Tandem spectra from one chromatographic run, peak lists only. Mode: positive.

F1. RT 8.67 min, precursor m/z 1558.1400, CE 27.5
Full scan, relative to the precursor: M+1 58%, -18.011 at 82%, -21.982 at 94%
542.4917=100
666.4849=74
577.5666=57
671.5040=50
701.5605=47
184.0738=38
667.4908=37
672.5111=36
543.4984=33
146.9818=30
760.6259=27
645.4852=20
973.5888=20
1102.0317=17

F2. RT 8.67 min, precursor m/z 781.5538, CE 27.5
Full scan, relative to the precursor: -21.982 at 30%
184.0739=100
91.9499=14
185.0777=11
86.0967=5

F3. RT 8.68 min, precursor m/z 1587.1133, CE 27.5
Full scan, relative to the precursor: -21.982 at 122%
184.0739=100
146.9819=35
671.5045=24
577.5620=21
672.5065=18
549.4921=14
701.5588=13
778.6993=13
645.4908=13
578.5741=12
571.4694=12
795.4889=12
755.5427=12
457.2474=8

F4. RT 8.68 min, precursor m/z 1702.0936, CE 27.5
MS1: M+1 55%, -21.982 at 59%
645.4907=100
769.4813=46
146.9820=33
828.5582=32
623.5057=25
646.4888=22
571.6237=18
672.5049=16
372.9891=12
245.7499=10
150.4774=9
131.2565=8

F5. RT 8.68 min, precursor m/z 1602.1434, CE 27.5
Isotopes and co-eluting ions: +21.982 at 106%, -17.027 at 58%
184.0739=100
577.5641=21
645.4856=17
646.4912=16
769.4761=14
146.9822=13
671.5054=11
702.5632=11
578.5703=10
647.5007=8
669.7162=7
719.9349=7
554.4285=7
524.3065=7

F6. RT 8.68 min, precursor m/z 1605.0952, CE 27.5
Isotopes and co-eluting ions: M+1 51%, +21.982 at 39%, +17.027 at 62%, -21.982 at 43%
184.0739=100
645.4936=13
577.5701=10
701.5566=9
185.0770=7
569.9436=6
973.6302=6
1188.5651=6
328.6672=5
482.6261=5
146.9823=4
253.3022=4
331.9019=4
154.0806=4

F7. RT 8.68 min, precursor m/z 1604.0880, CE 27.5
184.0739=100
645.4867=12
828.5627=6
287.7007=4
278.4456=4
146.9815=4
281.4209=4
218.8238=4
202.8735=3

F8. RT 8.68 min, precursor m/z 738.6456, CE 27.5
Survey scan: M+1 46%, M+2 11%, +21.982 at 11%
184.0740=100
86.0966=3

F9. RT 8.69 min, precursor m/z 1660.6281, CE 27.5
645.4868=100
671.5027=100
769.4796=38
795.4949=36
146.9821=29
854.5712=17
828.5543=17
623.5106=13
672.5077=10
646.4930=9
577.5674=9
649.5205=8
513.2423=8
701.5546=7

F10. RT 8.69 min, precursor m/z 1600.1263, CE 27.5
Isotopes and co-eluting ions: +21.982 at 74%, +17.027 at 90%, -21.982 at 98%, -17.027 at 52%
184.0741=100
577.5670=24
645.4875=22
146.9821=14
828.5644=12
912.6935=11
671.5101=10
716.8535=9
660.6990=8
276.3416=7
404.8648=7
352.1616=7
185.0780=6
221.0318=6

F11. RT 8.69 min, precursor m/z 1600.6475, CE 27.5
184.0739=100
645.4857=30
577.5638=24
701.5596=20
769.4883=19
646.4924=17
146.9819=16
185.0775=12
773.2230=9
351.6897=7
578.5691=7
441.8716=7
330.2780=7
146.5878=5

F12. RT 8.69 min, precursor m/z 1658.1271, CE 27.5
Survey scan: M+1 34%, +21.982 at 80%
184.0733=100
577.5660=41
645.4901=39
699.3052=26
493.2682=21
791.7399=20
295.6096=18
146.9820=18
249.6034=17
181.7267=16
210.3098=16
181.7091=13
124.6276=10

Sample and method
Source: Mus musculus
Mass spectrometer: Thermo Q Exactive Orbitrap
Study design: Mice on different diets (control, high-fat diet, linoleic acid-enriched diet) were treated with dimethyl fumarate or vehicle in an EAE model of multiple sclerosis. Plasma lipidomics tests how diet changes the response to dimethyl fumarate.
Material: blood plasma
Medium: control diet
Treatment: vehicle
This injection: diet: ctrl; sample source: Plasma
Title: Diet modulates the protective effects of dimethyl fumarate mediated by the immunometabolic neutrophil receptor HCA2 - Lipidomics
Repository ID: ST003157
